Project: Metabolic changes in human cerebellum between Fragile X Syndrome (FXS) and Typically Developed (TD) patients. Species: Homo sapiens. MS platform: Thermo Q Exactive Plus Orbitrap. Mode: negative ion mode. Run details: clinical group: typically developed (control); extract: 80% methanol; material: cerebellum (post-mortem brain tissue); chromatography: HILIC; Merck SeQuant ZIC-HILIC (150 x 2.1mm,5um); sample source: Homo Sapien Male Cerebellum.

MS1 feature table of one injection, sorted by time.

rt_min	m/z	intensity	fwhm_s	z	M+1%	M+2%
14.69	228.089	4.0e4	3	-	-	-
14.69	213.089	3.8e4	7	-	-	-
14.69	178.061	3.8e4	9	-	-	-
14.69	116.024	3.7e4	9	-	-	-
14.69	135.030	3.4e4	10	-	-	-
14.69	176.046	3.4e4	10	-	-	-
14.69	212.094	2.8e4	9	-	-	-
14.69	241.084	2.7e4	4	-	-	-
14.69	255.100	2.6e4	7	-	-	-
14.69	191.093	2.6e4	9	-	-	-
14.69	147.027	2.5e4	12	-	-	-
14.72	198.078	4.8e4	17	-	-	-
14.72	193.072	2.9e4	12	-	-	-
14.72	200.093	2.7e4	10	-	-	-
14.72	161.082	2.7e4	9	-	-	-
14.74	191.057	3.0e4	9	-	-	-
14.74	230.105	2.7e4	7	-	-	-
14.74	200.173	2.5e4	15	-	-	-
14.77	204.088	2.6e4	7	-	-	-
14.79	143.070	1.6e5	38	-	-	-
14.79	118.926	1.2e5	26	-	-	-
14.81	92.928	1.6e5	23	-	-	-
14.84	80.964	2.2e5	13	-	-	-
14.84	136.050	1.1e5	7	-	-	-
14.84	139.050	2.5e4	6	-	-	-
14.89	166.858	2.8e4	168	-	-	-
14.91	164.863	3.1e4	81	-	-	-
14.96	129.055	1.9e5	49	-	-	-
14.98	115.039	2.1e5	38	-	-	-
14.98	131.035	1.7e5	6	-	-	-
14.98	136.051	1.5e5	20	-	-	-
14.98	150.066	1.0e5	17	-	-	-
14.98	173.046	6.0e4	6	-	-	-
14.98	119.024	5.6e4	6	-	-	-
14.98	201.077	5.1e4	6	-	-	-
14.98	188.057	5.1e4	6	-	-	-
14.98	164.046	4.4e4	13	-	-	-
14.98	116.024	4.4e4	4	-	-	-
14.98	179.056	4.3e4	6	-	-	-
14.98	228.089	4.0e4	4	-	-	-
14.98	214.073	3.9e4	4	-	-	-
14.98	178.061	3.9e4	10	-	-	-
14.98	135.055	3.7e4	25	-	-	-
14.98	134.071	3.4e4	9	-	-	-
14.98	184.062	3.3e4	13	-	-	-
14.98	165.077	3.1e4	6	-	-	-
14.98	158.046	3.0e4	6	-	-	-
14.98	135.030	3.0e4	12	-	-	-
14.98	160.062	2.9e4	12	-	-	-
14.98	151.050	2.9e4	28	-	-	-
14.98	191.057	2.8e4	9	-	-	-
14.98	203.093	2.7e4	10	-	-	-
14.98	150.030	2.7e4	9	-	-	-
14.98	108.055	2.7e4	7	-	-	-
14.98	147.030	2.6e4	4	-	-	-
14.98	110.043	2.6e4	6	-	-	-
14.98	140.045	2.5e4	35	-	-	-
14.98	133.059	2.5e4	6	-	-	-
15.01	94.992	2.3e5	33	-	-	-
15.01	127.050	2.9e4	26	-	-	-
15.01	206.163	2.7e4	30	-	-	-
15.06	91.029	1.2e5	7	-	-	-
15.06	91.039	1.1e5	32	-	-	-
15.08	120.065	1.2e5	30	-	-	-
15.08	172.969	2.8e4	78	-	-	-
15.08	196.894	2.6e4	23	-	-	-
15.11	92.928	1.8e5	17	-	-	-
15.11	103.998	3.0e4	25	-	-	-
15.13	114.933	1.8e5	6	-	-	-
15.13	170.996	2.6e4	9	-	-	-
15.15	183.102	2.8e4	67	-	-	-
15.15	114.055	2.7e4	19	-	-	-
15.15	144.066	2.6e4	17	-	-	-
15.18	140.965	2.5e4	52	-	-	-
15.18	116.922	2.5e4	6	-	-	-
15.20	100.984	1.8e5	15	-	-	-
15.27	92.928	1.5e5	9	-	-	-
15.30	214.898	2.6e4	23	-	-	-
15.32	151.039	3.0e4	29	-	-	-
15.35	136.050	1.8e5	10	-	-	-
15.35	91.029	1.6e5	13	-	-	-
15.35	139.050	5.2e4	28	-	-	-
15.35	162.078	2.8e4	4	-	-	-
15.35	193.072	2.8e4	13	-	-	-
15.35	150.030	2.7e4	9	-	-	-
15.35	116.034	2.6e4	12	-	-	-
15.37	114.950	2.6e4	123	-	-	-
15.42	92.928	1.7e5	26	-	-	-
15.42	127.039	2.6e4	67	-	-	-
15.42	116.931	2.5e4	6	-	-	-
15.44	134.894	1.7e5	42	-	-	-
15.47	74.992	3.6e4	77	-	-	-
15.49	179.056	4.4e4	22	-	-	-
15.49	174.066	3.7e4	7	-	-	-
15.49	110.043	3.3e4	7	-	-	-
15.49	96.055	3.1e4	9	-	-	-
15.49	108.055	2.8e4	9	-	-	-
15.49	213.089	2.8e4	9	-	-	-
15.49	196.062	2.4e4	9	-	-	-
15.52	136.051	1.8e5	10	-	-	-
15.52	91.029	1.6e5	12	-	-	-
15.52	131.035	1.6e5	9	-	-	-
15.52	159.067	1.4e5	12	-	-	-
15.52	157.051	1.3e5	10	-	-	-
15.52	175.062	1.2e5	10	-	-	-
15.52	107.024	9.9e4	9	-	-	-
15.52	202.073	8.2e4	12	-	-	-
15.52	187.062	7.8e4	10	-	-	-
15.52	216.089	5.3e4	9	-	-	-
15.52	214.073	5.1e4	9	-	-	-
15.52	93.008	5.0e4	10	-	-	-
15.52	178.061	4.5e4	9	-	-	-
15.52	123.019	4.4e4	13	-	-	-
15.52	210.078	4.2e4	7	-	-	-
15.52	138.030	4.1e4	9	-	-	-
15.52	188.057	3.9e4	9	-	-	-
15.52	135.030	3.5e4	9	-	-	-
15.52	158.046	3.4e4	7	-	-	-
15.52	154.061	3.1e4	7	-	-	-
15.52	99.044	3.1e4	100	-	-	-
15.52	160.062	3.1e4	9	-	-	-
15.52	120.019	3.0e4	9	-	-	-
15.52	243.100	3.0e4	4	-	-	-
15.52	151.062	2.8e4	16	-	-	-
15.52	200.093	2.8e4	12	-	-	-
15.52	174.078	2.7e4	9	-	-	-
15.52	212.094	2.7e4	12	-	-	-
15.52	161.082	2.7e4	7	-	-	-
15.52	84.019	2.6e4	6	-	-	-
15.52	176.057	2.5e4	9	-	-	-
15.52	177.041	2.5e4	7	-	-	-
15.52	133.059	2.5e4	9	-	-	-
15.54	216.869	4.8e4	182	-	-	-
15.59	129.055	2.2e5	46	-	-	-
15.59	162.959	6.6e4	29	-	-	-
15.61	96.968	2.3e5	16	-	-	-
15.64	135.894	2.9e4	39	-	-	-
15.66	183.067	3.1e4	17	-	-	-
15.69	136.051	2.1e5	9	-	-	-
15.69	91.029	1.8e5	7	-	-	-
15.69	131.035	1.6e5	9	-	-	-
15.69	157.051	1.3e5	9	-	-	-
15.69	121.051	1.2e5	16	-	-	-
15.69	150.066	1.2e5	13	-	-	-
15.69	130.040	1.1e5	36	-	-	-
15.69	118.040	1.1e5	16	-	-	-
15.69	186.078	1.1e5	10	-	-	-
15.69	162.066	8.9e4	33	-	-	-
15.69	172.062	8.8e4	6	-	-	-
15.69	149.046	8.3e4	10	-	-	-
15.69	177.077	8.2e4	10	-	-	-
15.69	160.051	7.3e4	9	-	-	-
15.69	173.046	7.3e4	7	-	-	-
15.69	144.056	6.6e4	10	-	-	-
15.69	198.078	6.1e4	9	-	-	-
15.69	214.073	5.4e4	7	-	-	-
15.69	116.024	5.3e4	7	-	-	-
15.69	184.062	5.2e4	9	-	-	-
15.69	93.008	5.2e4	7	-	-	-
15.69	201.078	4.7e4	10	-	-	-
15.69	150.030	4.5e4	10	-	-	-
15.69	161.082	4.2e4	7	-	-	-
15.69	205.072	4.2e4	10	-	-	-
15.69	135.030	4.1e4	15	-	-	-
15.69	188.057	3.9e4	10	-	-	-
15.69	200.094	3.8e4	6	-	-	-
15.69	158.046	3.5e4	6	-	-	-
15.69	135.055	3.5e4	9	-	-	-
15.69	212.094	3.5e4	7	-	-	-
15.69	127.050	3.5e4	20	-	-	-
15.69	193.072	3.0e4	9	-	-	-
15.69	108.055	3.0e4	17	-	-	-
15.69	213.089	2.9e4	6	-	-	-
15.69	174.078	2.7e4	9	-	-	-
15.69	203.057	2.7e4	7	-	-	-
15.69	162.078	2.6e4	12	-	-	-
15.69	199.062	2.6e4	6	-	-	-
15.69	196.062	2.5e4	7	-	-	-
15.71	137.046	3.5e4	7	-	-	-
15.71	120.019	3.3e4	7	-	-	-
15.71	176.046	3.2e4	7	-	-	-
15.78	96.976	2.5e4	49	-	-	-
15.81	98.023	1.7e5	260	-	-	-
15.81	140.071	2.8e4	74	-	-	-
15.83	136.051	1.9e5	4	-	-	-
15.83	100.984	1.9e5	38	-	-	-
15.83	91.029	1.7e5	7	-	-	-
15.83	131.035	1.5e5	6	-	-	-
15.83	91.039	1.1e5	46	-	-	-
15.83	140.045	5.9e4	6	-	-	-
15.83	98.035	3.1e4	16	-	-	-
15.83	197.154	2.9e4	22	-	-	-
15.83	138.030	2.6e4	6	-	-	-
15.86	164.954	2.5e4	10	-	-	-
15.90	151.039	2.9e4	33	-	-	-
15.90	144.066	2.5e4	13	-	-	-
15.93	182.854	3.0e4	17	-	-	-
15.95	98.023	1.8e5	10	-	-	-
15.95	91.029	1.6e5	9	-	-	-
15.95	124.050	1.0e5	20	-	-	-
15.95	164.046	8.0e4	7	-	-	-
15.95	160.051	7.7e4	9	-	-	-
15.95	134.071	5.0e4	10	-	-	-
15.95	191.057	4.9e4	7	-	-	-
15.95	138.030	4.5e4	7	-	-	-
15.95	126.030	4.1e4	15	-	-	-
15.95	94.003	3.9e4	7	-	-	-
15.95	191.093	3.3e4	7	-	-	-
15.95	200.094	3.1e4	7	-	-	-
15.95	205.072	3.1e4	7	-	-	-
15.95	176.046	2.8e4	7	-	-	-
15.95	230.104	2.8e4	12	-	-	-
15.95	177.041	2.5e4	9	-	-	-
15.98	80.964	2.3e5	9	-	-	-
15.98	131.035	1.5e5	9	-	-	-
15.98	193.072	4.3e4	19	-	-	-
15.98	184.062	3.8e4	9	-	-	-
15.98	159.030	3.4e4	6	-	-	-
15.98	165.077	3.1e4	6	-	-	-
15.98	203.093	3.1e4	7	-	-	-
15.98	212.094	2.6e4	6	-	-	-
16.00	135.019	2.5e4	6	-	-	-
16.02	162.959	9.3e4	23	-	-	-
16.10	131.035	2.3e5	6	-	-	-
16.10	91.029	2.0e5	19	-	-	-
16.10	115.039	1.9e5	6	-	-	-
16.10	157.051	1.7e5	12	-	-	-
16.10	186.078	1.5e5	6	-	-	-
16.10	150.066	1.5e5	20	-	-	-
16.10	118.040	1.3e5	15	-	-	-
16.10	187.062	1.2e5	6	-	-	-
16.10	172.062	1.1e5	6	-	-	-
16.10	119.024	1.0e5	6	-	-	-
16.10	202.073	1.0e5	19	-	-	-
16.10	173.046	9.4e4	6	-	-	-
16.10	198.078	7.8e4	6	-	-	-
16.10	214.073	7.3e4	6	-	-	-
16.10	190.073	7.1e4	12	-	-	-
16.10	228.089	5.9e4	3	-	-	-
16.10	188.057	5.8e4	6	-	-	-
16.10	178.061	5.6e4	6	-	-	-
16.10	158.046	5.2e4	6	-	-	-
16.10	174.066	4.8e4	6	-	-	-
16.10	151.050	4.8e4	17	-	-	-
16.10	135.055	4.7e4	6	-	-	-
16.10	120.019	4.6e4	10	-	-	-
16.10	127.050	4.6e4	6	-	-	-
16.10	213.089	4.4e4	6	-	-	-
16.10	225.089	4.2e4	3	-	-	-
16.10	174.078	4.1e4	9	-	-	-
16.10	210.078	3.9e4	15	-	-	-
16.10	162.078	3.9e4	4	-	-	-
16.10	200.093	3.8e4	9	-	-	-
16.10	183.067	3.6e4	13	-	-	-
16.10	108.055	3.4e4	12	-	-	-
16.10	162.030	3.2e4	6	-	-	-
16.10	240.089	3.0e4	6	-	-	-
16.10	183.102	2.9e4	26	-	-	-
16.10	212.094	2.9e4	9	-	-	-
16.10	243.100	2.9e4	15	-	-	-
16.10	229.084	2.9e4	16	-	-	-
16.10	242.105	2.7e4	4	-	-	-
16.10	246.100	2.7e4	4	-	-	-
16.10	134.984	2.5e4	16	-	-	-
16.10	267.100	2.5e4	6	-	-	-
16.12	120.065	1.2e5	48	-	-	-
16.15	97.028	4.6e4	7	-	-	-
16.15	147.027	2.5e4	9	-	-	-
16.17	103.998	2.6e4	15	-	-	-
16.19	131.035	1.6e5	4	-	-	-
16.24	83.013	2.5e4	12	-	-	-
16.27	140.071	3.1e4	25	-	-	-
16.27	114.055	2.5e4	7	-	-	-
16.29	154.061	2.6e4	7	-	-	-
16.32	97.028	3.4e4	10	-	-	-
16.36	131.035	1.8e5	6	-	-	-
16.36	150.066	9.8e4	9	-	-	-
16.36	178.061	4.5e4	7	-	-	-
16.36	98.035	3.2e4	6	-	-	-
16.36	177.041	2.6e4	6	-	-	-
16.36	204.089	2.6e4	9	-	-	-
